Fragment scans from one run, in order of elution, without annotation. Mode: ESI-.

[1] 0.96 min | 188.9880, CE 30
INTENSE [>33%]: [142.983]
MODERATE [8-33%]: [114.987	143.984]
FAINT [<8%]: [101.004	101.950	115.988	146.011]

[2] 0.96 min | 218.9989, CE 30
INTENSE [>33%]: [142.983	172.992]
MODERATE [8-33%]: [114.987	170.977	173.996]
FAINT [<8%]: [112.985	143.984	159.858	191.004]

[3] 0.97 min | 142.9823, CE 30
INTENSE [>33%]: [114.987]
MODERATE [8-33%]: [70.069	115.988	142.983]
FAINT [<8%]: [86.991]

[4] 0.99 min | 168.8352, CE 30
INTENSE [>33%]: [168.835]
FAINT [<8%]: [56.897	72.943	140.923]

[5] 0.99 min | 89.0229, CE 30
INTENSE [>33%]: [89.023]
MODERATE [8-33%]: [54.011	60.992	63.085]

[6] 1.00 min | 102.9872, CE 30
INTENSE [>33%]: [57.033	72.940	74.993]

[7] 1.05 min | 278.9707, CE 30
INTENSE [>33%]: [75.007	142.996]
FAINT [<8%]: [112.985]

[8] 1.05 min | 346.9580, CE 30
INTENSE [>33%]: [75.007	142.994]
MODERATE [8-33%]: [112.984]
FAINT [<8%]: [210.970]

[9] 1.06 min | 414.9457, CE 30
INTENSE [>33%]: [75.007	142.996]
MODERATE [8-33%]: [112.985]
FAINT [<8%]: [143.999	210.968]

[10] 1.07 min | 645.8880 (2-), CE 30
INTENSE [>33%]: [112.985	158.978	226.965	248.962]
MODERATE [8-33%]: [102.955	180.971	238.932	294.953	316.949	378.856]

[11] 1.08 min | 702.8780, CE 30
INTENSE [>33%]: [112.985	158.978	226.965]
MODERATE [8-33%]: [294.953	452.811]
FAINT [<8%]: [142.996	159.979	227.967	384.822	520.796]

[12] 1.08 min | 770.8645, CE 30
INTENSE [>33%]: [112.984	158.978	226.966]
MODERATE [8-33%]: [227.967	294.953	452.813	520.800]
FAINT [<8%]: [142.996	248.959	412.882]

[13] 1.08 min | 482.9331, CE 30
INTENSE [>33%]: [112.984	142.994]
MODERATE [8-33%]: [75.007	78.957	276.908	446.777]
FAINT [<8%]: [210.985	278.913	346.898	464.779]

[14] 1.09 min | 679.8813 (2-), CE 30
INTENSE [>33%]: [112.985	412.881]
MODERATE [8-33%]: [344.896	480.866	526.757	544.776	548.863	702.753	832.696	882.655]

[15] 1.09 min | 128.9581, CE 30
INTENSE [>33%]: [70.173]
MODERATE [8-33%]: [51.893	73.736	97.723]

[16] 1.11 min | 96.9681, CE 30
INTENSE [>33%]: [78.957]
MODERATE [8-33%]: [96.968]

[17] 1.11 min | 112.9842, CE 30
INTENSE [>33%]: [68.994	69.940	72.046	109.724	110.697]

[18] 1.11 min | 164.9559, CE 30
INTENSE [>33%]: [96.968]
MODERATE [8-33%]: [78.957]

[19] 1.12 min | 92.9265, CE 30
INTENSE [>33%]: [92.927]

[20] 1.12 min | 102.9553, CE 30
INTENSE [>33%]: [50.806	57.030	63.136	71.124	74.961	100.712	102.955]

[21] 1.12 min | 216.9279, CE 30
INTENSE [>33%]: [96.968]
MODERATE [8-33%]: [78.957	198.918]

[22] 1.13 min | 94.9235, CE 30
INTENSE [>33%]: [94.924]
FAINT [<8%]: [71.562	77.108	93.311]

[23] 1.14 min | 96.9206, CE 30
INTENSE [>33%]: [78.957]

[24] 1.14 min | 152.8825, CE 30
INTENSE [>33%]: [92.927	94.924]

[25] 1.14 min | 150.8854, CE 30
INTENSE [>33%]: [92.927]

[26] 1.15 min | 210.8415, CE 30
INTENSE [>33%]: [92.927	94.923]
FAINT [<8%]: [152.882]

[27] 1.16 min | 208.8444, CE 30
INTENSE [>33%]: [92.927]
FAINT [<8%]: [150.885]

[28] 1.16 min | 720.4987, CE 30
INTENSE [>33%]: [92.927	94.924]
MODERATE [8-33%]: [152.883	266.802	268.801	270.800	430.723	432.725	434.717	492.679]

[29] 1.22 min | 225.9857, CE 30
INTENSE [>33%]: [168.026]
MODERATE [8-33%]: [225.986]
FAINT [<8%]: [169.031]

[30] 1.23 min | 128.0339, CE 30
INTENSE [>33%]: [128.034]
FAINT [<8%]: [65.935	82.028]

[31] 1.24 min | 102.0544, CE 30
INTENSE [>33%]: [102.054]
FAINT [<8%]: [50.696	50.918	53.440	58.654	75.991]

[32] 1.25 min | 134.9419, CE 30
INTENSE [>33%]: [75.007]
MODERATE [8-33%]: [72.992	78.957	96.968	117.019]
FAINT [<8%]: [57.945	59.012	87.007]

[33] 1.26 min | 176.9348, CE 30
INTENSE [>33%]: [78.957	158.925	176.934]

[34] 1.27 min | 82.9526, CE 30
INTENSE [>33%]: [82.953]
FAINT [<8%]: [66.958]

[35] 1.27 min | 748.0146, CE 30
INTENSE [>33%]: [262.910	401.994	424.975	585.049	628.063]
MODERATE [8-33%]: [238.908	282.037	322.929	444.003	495.015]

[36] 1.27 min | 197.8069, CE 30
INTENSE [>33%]: [162.838	197.808]
MODERATE [8-33%]: [78.957	160.840]
FAINT [<8%]: [96.968	98.972]

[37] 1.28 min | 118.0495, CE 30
INTENSE [>33%]: [72.007	74.023	118.049]
MODERATE [8-33%]: [52.925	73.028]

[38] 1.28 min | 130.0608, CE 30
INTENSE [>33%]: [88.039]
MODERATE [8-33%]: [50.002	64.022	86.935	89.042]

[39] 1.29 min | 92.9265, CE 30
INTENSE [>33%]: [92.927]
FAINT [<8%]: [70.231	71.375	72.914	75.672	78.720	84.855]

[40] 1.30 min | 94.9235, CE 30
INTENSE [>33%]: [94.924]
FAINT [<8%]: [51.699	66.676	71.124	85.258]

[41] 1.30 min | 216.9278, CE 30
INTENSE [>33%]: [96.969]
MODERATE [8-33%]: [78.957	198.919]
FAINT [<8%]: [156.066	168.043	200.057]

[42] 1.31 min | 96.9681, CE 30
INTENSE [>33%]: [78.957]
MODERATE [8-33%]: [96.968]

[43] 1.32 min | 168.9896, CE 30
INTENSE [>33%]: [78.957]
MODERATE [8-33%]: [96.968	168.991]
FAINT [<8%]: [94.923	134.864]

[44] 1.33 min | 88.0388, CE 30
INTENSE [>33%]: [60.992	88.039]
MODERATE [8-33%]: [59.012	60.049]

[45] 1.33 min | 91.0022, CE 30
INTENSE [>33%]: [72.992]
MODERATE [8-33%]: [53.077	55.777	68.334	72.005]

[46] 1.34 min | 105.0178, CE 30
INTENSE [>33%]: [72.992	105.018]
MODERATE [8-33%]: [59.013	75.007]
FAINT [<8%]: [92.926]

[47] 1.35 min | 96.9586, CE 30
INTENSE [>33%]: [78.957]

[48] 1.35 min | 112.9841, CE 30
INTENSE [>33%]: [68.994]
FAINT [<8%]: [112.984]

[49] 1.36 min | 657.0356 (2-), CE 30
INTENSE [>33%]: [300.049	402.001	539.068	628.061	650.032]
MODERATE [8-33%]: [262.909	282.036	424.973	585.050	607.022]

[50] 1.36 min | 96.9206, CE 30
INTENSE [>33%]: [78.957]

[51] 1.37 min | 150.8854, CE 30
INTENSE [>33%]: [92.927]

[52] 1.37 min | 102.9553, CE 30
INTENSE [>33%]: [57.033	68.098	71.927	102.955]

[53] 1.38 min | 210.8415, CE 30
INTENSE [>33%]: [92.927	94.924]
FAINT [<8%]: [75.007	78.957	152.881	165.076]

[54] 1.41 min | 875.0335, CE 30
INTENSE [>33%]: [134.045	158.925	328.044	426.024	429.996]
MODERATE [8-33%]: [78.957	408.008	527.976]
FAINT [<8%]: [427.025	509.959]

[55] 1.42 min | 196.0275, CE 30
INTENSE [>33%]: [196.028]
MODERATE [8-33%]: [124.006	152.001]
FAINT [<8%]: [78.957	79.956	80.964	96.968	106.979	110.070	160.842]

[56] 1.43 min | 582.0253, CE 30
INTENSE [>33%]: [312.947	346.054	426.023	429.996	448.007]
MODERATE [8-33%]: [78.957	134.045	158.925	328.044	449.007]

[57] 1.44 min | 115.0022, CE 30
INTENSE [>33%]: [69.856	71.012]
MODERATE [8-33%]: [115.003]
FAINT [<8%]: [55.569	61.059	61.678	91.671]

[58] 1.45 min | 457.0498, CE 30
INTENSE [>33%]: [78.957	323.030]
MODERATE [8-33%]: [96.968	210.999	280.021]
FAINT [<8%]: [150.979	158.925	176.935	322.046	324.029]

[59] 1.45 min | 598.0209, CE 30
INTENSE [>33%]: [445.991	464.001]
MODERATE [8-33%]: [78.957	133.014	158.925	180.907	312.947	344.041	362.054	442.015]

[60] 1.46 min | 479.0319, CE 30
INTENSE [>33%]: [78.957	133.013	323.030]
MODERATE [8-33%]: [96.968	115.002	211.002	280.021	302.005]
FAINT [<8%]: [324.036	345.014]

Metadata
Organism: Homo sapiens
MS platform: Agilent 6545 QTOF
Strain: MDA-MB-231
Material: breast cancer cells
Genotype: control (empty vector)
Extract: 80% methanol
Run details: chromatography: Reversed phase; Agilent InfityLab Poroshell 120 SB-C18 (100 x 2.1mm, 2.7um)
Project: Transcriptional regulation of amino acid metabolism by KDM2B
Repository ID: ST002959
